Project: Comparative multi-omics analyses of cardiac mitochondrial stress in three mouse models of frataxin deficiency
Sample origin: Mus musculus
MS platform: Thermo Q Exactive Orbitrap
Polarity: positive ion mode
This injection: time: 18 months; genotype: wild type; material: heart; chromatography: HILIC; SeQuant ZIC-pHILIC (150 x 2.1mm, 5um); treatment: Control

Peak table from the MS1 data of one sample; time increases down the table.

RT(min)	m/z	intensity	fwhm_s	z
12.18	191.010	4.7e4	10	-
12.18	209.021	4.3e4	11	-
12.18	497.056	2.9e4	8	-
12.20	204.123	2.8e5	5	-
12.20	229.154	2.6e5	9	-
12.20	406.038	1.7e5	9	-
12.20	104.107	1.6e5	8	-
12.20	147.070	3.0e4	8	-
12.22	353.062	2.5e5	14	-
12.22	176.055	9.2e4	10	-
12.22	261.119	7.0e4	11	-
12.22	622.032	4.7e4	9	-
12.22	315.058	4.1e4	11	-
12.22	198.037	3.4e4	6	-
12.25	184.027	8.9e4	11	-
12.25	315.158	5.7e4	18	-
12.25	190.097	5.0e4	39	-
12.25	375.043	4.5e4	9	-
12.25	339.070	4.2e4	10	-
12.25	325.154	3.2e4	22	-
12.27	600.051	6.2e4	15	-
12.27	250.092	4.2e4	14	-
12.27	237.996	3.8e4	6	-
12.27	285.121	3.8e4	14	-
12.27	136.048	3.8e4	9	-
12.27	315.079	3.3e4	5	-
12.27	564.098	3.1e4	6	-
12.27	591.037	2.8e4	5	-
12.29	234.025	3.1e5	10	-
12.29	445.060	1.4e5	8	-
12.29	216.014	1.3e5	10	-
12.29	569.055	1.0e5	26	-
12.29	634.114	8.7e4	6	-
12.29	519.127	7.2e4	10	-
12.29	212.052	6.4e4	11	-
12.29	536.078	5.0e4	10	-
12.29	325.101	3.8e4	7	-
12.29	249.998	2.7e4	9	-
12.31	205.155	1.7e5	15	-
12.31	850.108	1.3e5	9	1
